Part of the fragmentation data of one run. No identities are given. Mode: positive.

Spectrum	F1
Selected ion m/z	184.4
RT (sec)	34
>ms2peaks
59.8 11
85.8 100
86.8 5
124.8 16
$$$$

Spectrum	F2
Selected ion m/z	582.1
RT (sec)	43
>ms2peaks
440.2 15
508.8 21
516.3 53
516.9 34
517.5 17
525.3 100
526.0 73
533.2 10
563.8 11
564.6 24
566.7 11
567.7 10
572.9 96
573.6 29
$$$$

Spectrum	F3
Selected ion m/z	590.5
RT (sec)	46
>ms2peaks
383.7 10
448.3 3
510.2 3
516.8 5
524.4 11
525.0 3
525.7 6
533.3 100
534.1 46
571.2 4
572.2 6
580.8 26
581.4 11
582.0 4
$$$$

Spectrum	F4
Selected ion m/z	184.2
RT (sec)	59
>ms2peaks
59.7 13
85.8 100
86.8 4
103.9 4
124.8 17
165.9 4
$$$$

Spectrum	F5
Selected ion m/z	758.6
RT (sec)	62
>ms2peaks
475.2 14
603.5 12
616.2 16
629.4 11
631.3 10
673.3 25
698.4 22
700.4 35
714.3 28
728.3 100
729.4 24
739.2 29
740.2 47
741.4 20
$$$$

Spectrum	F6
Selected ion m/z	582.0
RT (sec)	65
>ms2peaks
280.2 14
298.1 18
440.4 15
476.3 13
508.8 14
516.3 44
516.9 19
524.4 11
525.4 100
526.3 20
563.3 83
564.2 40
572.8 81
573.4 15
$$$$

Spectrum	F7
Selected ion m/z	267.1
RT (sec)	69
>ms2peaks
149.8 100
155.0 4
179.9 5
224.1 4
238.0 22
239.1 5
248.1 36
249.0 13
250.0 10
250.9 29
252.0 7
252.9 10
257.1 5
257.8 3
$$$$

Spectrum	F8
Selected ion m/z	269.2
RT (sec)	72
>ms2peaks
151.9 11
183.0 12
185.0 7
197.0 9
211.1 13
240.1 13
241.1 10
250.0 18
251.0 22
252.0 34
252.9 100
254.0 14
254.9 13
259.1 14
$$$$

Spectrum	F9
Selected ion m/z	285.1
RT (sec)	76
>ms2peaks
213.1 4
239.1 8
256.0 100
257.0 4
266.0 7
267.1 11
268.1 22
269.0 8
$$$$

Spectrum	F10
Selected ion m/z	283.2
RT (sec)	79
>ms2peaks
94.9 49
96.9 28
121.0 28
135.0 29
211.0 31
253.9 37
255.1 29
264.0 59
265.0 100
266.0 65
267.1 89
268.3 28
273.1 28
273.9 28
$$$$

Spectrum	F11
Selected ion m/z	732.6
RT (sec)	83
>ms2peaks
549.4 100
563.4 43
569.1 4
576.5 4
590.4 28
591.4 8
671.2 15
672.2 4
689.4 41
705.6 5
713.3 14
714.3 20
715.5 48
716.7 3
$$$$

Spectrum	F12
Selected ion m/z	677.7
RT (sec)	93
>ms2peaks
359.3 10
377.2 100
378.2 18
395.2 38
396.2 6
596.1 8
596.9 5
603.8 4
605.0 4
648.2 4
658.2 12
659.3 86
660.3 27
667.3 4
$$$$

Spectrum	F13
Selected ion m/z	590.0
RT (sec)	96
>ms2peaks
383.7 8
516.8 4
524.4 11
525.1 7
533.4 100
534.0 36
574.7 3
580.8 23
581.4 6
$$$$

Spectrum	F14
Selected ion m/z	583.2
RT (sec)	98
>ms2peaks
375.8 12
440.3 13
508.8 18
509.6 13
516.3 45
517.1 41
525.3 91
525.9 56
526.4 28
533.3 15
572.9 100
573.4 66
574.0 28
574.6 11
$$$$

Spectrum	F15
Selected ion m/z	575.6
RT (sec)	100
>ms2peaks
237.1 33
265.2 35
501.4 34
502.3 25
510.2 22
516.3 36
517.1 30
518.3 47
525.3 70
525.9 39
526.5 21
557.2 44
565.7 100
566.3 62
$$$$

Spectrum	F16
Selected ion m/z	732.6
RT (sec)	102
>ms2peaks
407.2 8
509.1 14
569.1 26
590.5 17
619.3 13
671.1 51
672.2 12
688.4 12
689.4 99
705.5 10
713.3 61
714.3 45
715.4 100
716.5 9
$$$$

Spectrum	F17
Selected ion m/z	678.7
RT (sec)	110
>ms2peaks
359.2 7
377.2 83
378.2 25
379.3 4
395.2 31
396.2 10
596.2 6
647.1 3
659.3 100
660.4 35
661.4 12
$$$$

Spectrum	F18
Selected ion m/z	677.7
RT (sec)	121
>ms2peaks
359.3 11
377.2 100
378.3 21
395.2 31
596.2 10
648.1 9
654.2 10
654.8 10
655.6 11
658.3 23
659.3 100
660.4 40
661.2 11
662.5 15
$$$$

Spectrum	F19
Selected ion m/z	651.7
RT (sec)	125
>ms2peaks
351.3 33
377.2 58
395.3 20
604.6 19
605.4 24
627.2 32
627.8 34
628.6 53
629.6 22
632.2 50
633.3 100
634.3 40
635.1 19
636.5 21
$$$$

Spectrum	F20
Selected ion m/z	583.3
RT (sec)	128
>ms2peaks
440.5 13
508.8 9
509.6 9
516.3 25
516.9 15
517.5 10
525.3 54
525.9 37
526.5 28
533.4 16
564.2 8
565.1 9
573.1 100
574.0 38
$$$$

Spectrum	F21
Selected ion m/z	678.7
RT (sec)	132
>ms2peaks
377.3 50
395.3 19
647.6 24
649.3 24
654.3 27
655.1 38
656.0 20
659.3 100
660.3 63
661.5 60
662.4 20
662.9 35
663.7 36
669.2 22
$$$$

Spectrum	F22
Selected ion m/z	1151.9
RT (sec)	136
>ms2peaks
728.3 55
729.3 12
857.4 38
960.4 10
1004.5 13
1016.4 10
1022.4 19
1034.4 12
1088.6 10
1106.4 18
1122.5 100
1123.5 30
1132.5 28
1133.5 13
$$$$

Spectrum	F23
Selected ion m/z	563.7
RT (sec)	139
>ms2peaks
412.3 12
489.8 12
490.6 16
498.8 100
499.3 60
500.0 70
544.2 37
545.3 25
546.4 21
548.8 26
553.6 24
554.3 28
554.9 16
555.7 12
$$$$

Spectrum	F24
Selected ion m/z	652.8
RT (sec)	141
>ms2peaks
351.3 34
352.3 9
369.2 11
377.3 43
378.3 12
395.2 16
622.0 6
628.4 6
629.5 8
633.3 100
634.3 34
635.4 8
636.4 9
637.9 7
$$$$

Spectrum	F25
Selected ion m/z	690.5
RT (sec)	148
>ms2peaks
347.0 22
365.1 28
509.2 91
510.1 19
527.1 100
528.2 20
549.4 37
575.3 35
629.2 99
630.2 26
671.2 50
672.2 67
673.3 31
675.2 18
$$$$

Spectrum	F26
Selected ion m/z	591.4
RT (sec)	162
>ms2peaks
383.8 6
384.3 3
524.4 4
525.0 7
526.1 4
533.5 100
534.4 27
535.5 3
580.8 10
581.3 17
582.1 6
$$$$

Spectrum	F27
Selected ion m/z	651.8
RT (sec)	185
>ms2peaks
333.2 5
349.2 5
350.3 6
351.2 46
352.2 11
359.3 7
369.2 17
377.3 71
378.2 20
395.2 28
396.3 7
632.4 21
633.3 100
634.3 28
$$$$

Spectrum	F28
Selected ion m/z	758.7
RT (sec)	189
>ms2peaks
476.4 12
575.4 100
589.4 42
596.1 16
603.4 52
616.3 29
617.3 24
668.3 22
677.3 53
728.2 14
739.4 20
740.4 46
741.4 12
742.7 11
$$$$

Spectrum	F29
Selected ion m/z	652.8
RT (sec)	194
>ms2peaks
351.2 31
352.2 9
359.3 3
369.2 10
377.3 45
378.3 14
395.3 17
396.2 5
633.3 100
634.3 31
635.3 6
$$$$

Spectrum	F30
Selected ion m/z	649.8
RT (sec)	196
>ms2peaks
331.2 8
349.2 71
350.2 15
359.3 3
367.2 30
368.2 6
377.2 39
378.2 10
395.2 15
396.3 3
630.3 4
631.3 100
632.3 32
$$$$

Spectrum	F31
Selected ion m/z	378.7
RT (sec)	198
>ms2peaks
114.9 66
115.8 18
245.1 9
263.1 19
280.2 12
306.2 9
332.3 63
333.2 18
335.3 21
350.2 21
351.2 7
359.2 100
360.2 42
361.2 10
$$$$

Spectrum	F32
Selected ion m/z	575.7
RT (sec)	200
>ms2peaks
219.2 18
237.1 82
247.2 23
265.1 100
293.2 17
321.2 42
501.3 42
502.3 13
518.4 18
519.2 15
557.3 23
565.8 32
566.4 13
567.0 15
$$$$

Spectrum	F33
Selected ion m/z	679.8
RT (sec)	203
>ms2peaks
359.2 3
360.3 4
377.3 37
378.2 47
379.2 10
395.2 13
396.2 18
397.3 4
660.3 100
661.3 21
662.4 3
$$$$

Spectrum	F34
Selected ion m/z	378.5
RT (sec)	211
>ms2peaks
114.9 65
115.8 18
245.1 8
263.2 19
280.2 10
306.2 10
332.3 61
333.2 15
335.3 20
350.3 21
351.3 6
359.2 100
360.2 35
361.2 8
$$$$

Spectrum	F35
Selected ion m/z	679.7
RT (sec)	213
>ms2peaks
359.3 3
360.3 4
377.3 38
378.3 52
379.3 9
395.2 14
396.2 18
397.2 3
660.3 100
661.3 18
$$$$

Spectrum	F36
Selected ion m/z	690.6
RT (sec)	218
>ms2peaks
347.1 5
365.1 7
377.2 20
395.3 8
509.1 21
510.1 5
527.2 23
528.1 6
549.4 100
629.2 22
630.2 6
671.2 7
672.3 8
673.4 14
$$$$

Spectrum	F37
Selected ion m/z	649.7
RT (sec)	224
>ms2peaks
331.2 9
349.2 70
350.2 13
359.2 4
367.2 28
368.2 4
377.2 40
378.2 8
395.2 14
613.4 3
630.1 4
631.2 100
632.2 32
$$$$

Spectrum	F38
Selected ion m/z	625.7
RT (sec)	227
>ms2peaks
333.3 9
350.3 3
351.3 100
352.3 14
369.2 37
370.2 5
606.4 27
607.3 97
608.3 15
$$$$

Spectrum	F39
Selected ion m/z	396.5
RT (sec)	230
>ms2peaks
114.8 4
332.2 8
334.3 16
377.2 100
378.2 30
379.2 5
$$$$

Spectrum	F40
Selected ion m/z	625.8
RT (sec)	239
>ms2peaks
333.2 9
351.2 100
352.2 22
369.2 34
370.2 8
606.4 22
607.3 96
608.3 22
$$$$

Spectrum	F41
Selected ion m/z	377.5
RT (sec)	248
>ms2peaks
114.9 57
115.9 12
245.2 9
263.2 15
280.2 9
290.2 3
306.2 7
315.3 4
332.2 53
335.3 19
336.3 5
350.3 16
359.2 100
360.3 26
$$$$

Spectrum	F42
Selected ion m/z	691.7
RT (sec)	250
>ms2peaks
359.3 4
377.3 34
378.2 8
395.3 13
510.1 7
528.1 7
549.4 100
550.4 39
630.1 9
631.2 4
672.1 4
673.4 24
674.4 8
$$$$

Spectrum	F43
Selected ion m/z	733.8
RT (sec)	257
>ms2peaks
549.4 100
550.3 32
563.4 50
564.5 15
591.4 30
592.5 10
671.3 7
672.3 11
673.2 7
689.4 17
690.4 9
714.3 17
715.3 31
716.3 12
$$$$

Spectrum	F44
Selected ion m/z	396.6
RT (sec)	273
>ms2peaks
114.9 4
332.3 9
334.3 15
377.2 100
378.2 31
379.2 6
$$$$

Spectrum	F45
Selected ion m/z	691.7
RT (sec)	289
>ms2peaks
377.2 23
378.3 5
395.3 10
509.2 4
510.1 10
527.2 4
528.2 11
549.4 100
550.4 37
630.2 14
631.1 5
672.3 7
673.4 19
674.4 6
$$$$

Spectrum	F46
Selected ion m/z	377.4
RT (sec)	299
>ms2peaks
114.9 60
115.8 14
245.1 9
263.1 15
280.3 9
290.2 4
306.2 8
315.2 3
332.3 51
335.3 16
336.3 5
350.3 18
359.2 100
360.2 28
$$$$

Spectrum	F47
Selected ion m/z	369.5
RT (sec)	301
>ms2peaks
114.9 10
158.0 5
306.2 7
350.3 10
351.2 100
352.2 20
360.7 3
$$$$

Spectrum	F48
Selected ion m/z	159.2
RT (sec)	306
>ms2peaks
69.8 17
86.8 4
96.8 3
111.9 3
112.9 16
113.9 7
114.9 100
115.8 6
129.9 5
130.9 7
131.9 14
139.9 6
140.9 12
141.9 5
$$$$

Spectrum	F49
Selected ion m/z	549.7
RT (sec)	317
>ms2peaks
219.1 30
237.1 100
239.0 47
293.1 23
298.4 16
435.1 10
437.2 40
447.3 11
475.4 21
504.3 11
520.4 11
530.2 50
531.2 42
532.3 61
$$$$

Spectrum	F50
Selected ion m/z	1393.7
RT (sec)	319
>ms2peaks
1056.5 32
1086.4 26
1184.4 74
1185.5 25
1214.3 100
1215.4 25
1361.4 95
1362.5 35
1369.5 19
1370.4 32
1373.3 22
1373.9 29
1374.6 25
1375.8 30
$$$$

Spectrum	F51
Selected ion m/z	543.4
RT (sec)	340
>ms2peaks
347.1 27
363.0 29
380.1 48
381.0 91
483.1 69
498.2 27
499.2 18
524.1 87
525.2 100
526.2 65
527.4 17
528.6 25
532.9 21
534.4 28
$$$$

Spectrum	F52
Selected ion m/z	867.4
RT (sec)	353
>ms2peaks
543.1 12
687.2 16
705.1 43
807.2 100
808.1 6
821.7 4
836.2 6
838.5 6
844.5 5
847.4 18
848.3 69
849.4 31
851.4 6
856.4 6
$$$$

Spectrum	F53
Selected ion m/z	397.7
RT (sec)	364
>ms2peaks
158.0 9
333.3 9
334.3 66
335.3 7
351.2 4
378.2 100
379.2 29
380.3 4
$$$$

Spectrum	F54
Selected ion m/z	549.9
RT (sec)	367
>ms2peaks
219.1 22
237.1 100
238.2 16
239.1 41
293.1 15
298.3 16
475.3 18
520.3 13
530.2 12
531.0 15
532.3 12
533.9 11
539.8 14
541.1 12
$$$$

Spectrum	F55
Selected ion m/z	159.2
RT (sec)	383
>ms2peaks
69.8 16
112.9 15
113.8 4
114.9 100
115.8 6
130.8 4
131.9 7
140.8 13
141.8 3
$$$$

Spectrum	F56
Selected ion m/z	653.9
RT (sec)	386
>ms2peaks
351.3 16
352.2 19
353.2 4
369.3 6
370.2 6
377.3 17
378.2 24
379.3 5
395.2 6
396.3 10
634.3 100
635.3 21
636.3 3
$$$$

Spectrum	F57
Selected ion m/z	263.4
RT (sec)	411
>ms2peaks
80.8 13
94.8 20
108.9 19
120.9 17
134.9 19
146.9 12
149.0 27
160.9 16
163.0 18
175.0 18
181.9 30
245.1 100
246.1 12
254.0 24
$$$$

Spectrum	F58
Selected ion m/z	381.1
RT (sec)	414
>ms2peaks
321.1 21
334.3 60
335.3 19
336.1 17
350.9 17
352.1 54
353.1 28
362.2 92
363.1 100
364.1 48
366.5 17
371.1 31
372.0 28
372.7 20
$$$$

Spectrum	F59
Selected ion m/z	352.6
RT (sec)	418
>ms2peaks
114.9 75
115.9 24
237.2 9
254.1 16
263.0 9
272.0 21
280.2 14
306.2 44
307.2 13
309.2 20
310.2 7
333.2 100
334.2 42
335.2 18
$$$$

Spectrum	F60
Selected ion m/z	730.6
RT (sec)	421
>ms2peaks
569.2 12
588.4 18
589.5 54
671.2 14
685.4 14
686.3 52
687.3 14
693.2 12
699.1 24
711.3 100
711.9 20
712.5 31
713.3 14
720.0 14
$$$$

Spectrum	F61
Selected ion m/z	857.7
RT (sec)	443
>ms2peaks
661.5 100
662.5 33
673.4 15
674.4 5
675.5 4
821.3 3
825.5 20
826.5 11
827.5 5
838.5 4
839.4 12
840.6 5
842.4 6
843.5 4
$$$$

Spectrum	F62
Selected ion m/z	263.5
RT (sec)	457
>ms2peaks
80.8 12
94.8 19
109.0 16
121.0 17
122.9 12
134.9 19
149.0 28
161.0 18
163.0 21
174.9 16
181.9 34
245.1 100
246.1 16
254.0 28
$$$$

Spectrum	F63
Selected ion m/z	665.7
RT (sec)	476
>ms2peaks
309.3 5
333.2 12
351.2 100
352.2 16
365.3 5
369.2 37
370.3 5
377.2 6
621.3 5
629.4 5
636.1 5
646.3 23
647.4 87
648.4 22
$$$$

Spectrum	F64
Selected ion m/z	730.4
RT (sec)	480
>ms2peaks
567.1 10
569.3 13
588.4 18
589.5 100
669.0 13
671.2 14
685.1 16
686.2 53
687.3 11
699.0 20
711.2 71
712.2 39
713.4 11
720.0 10
$$$$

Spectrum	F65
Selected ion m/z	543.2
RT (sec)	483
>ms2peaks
279.0 17
339.0 21
363.1 34
380.2 23
381.0 81
483.0 59
497.9 21
512.0 19
513.1 25
524.1 63
525.1 100
526.2 39
532.7 18
533.6 28
$$$$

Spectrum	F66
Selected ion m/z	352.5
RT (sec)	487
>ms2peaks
114.8 72
115.8 20
237.1 8
254.1 14
263.0 9
272.0 25
280.2 13
306.2 42
307.2 11
309.2 20
333.2 100
334.2 35
335.2 14
344.0 7
$$$$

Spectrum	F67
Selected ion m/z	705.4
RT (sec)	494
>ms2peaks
543.1 7
562.9 5
563.4 100
564.4 42
645.1 5
685.6 4
686.4 7
687.3 10
688.3 4
$$$$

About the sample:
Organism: Pseudomonas libanensis
Acquired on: LTQ FT
Material: microbial culture
Method: flow-probe liquid microjunction sampling, LTQ FT, MS1
Study: 40 Microbial Strains Worldwide Real-Time Metabolomics Using Flow-Probe Raw Thermo Files
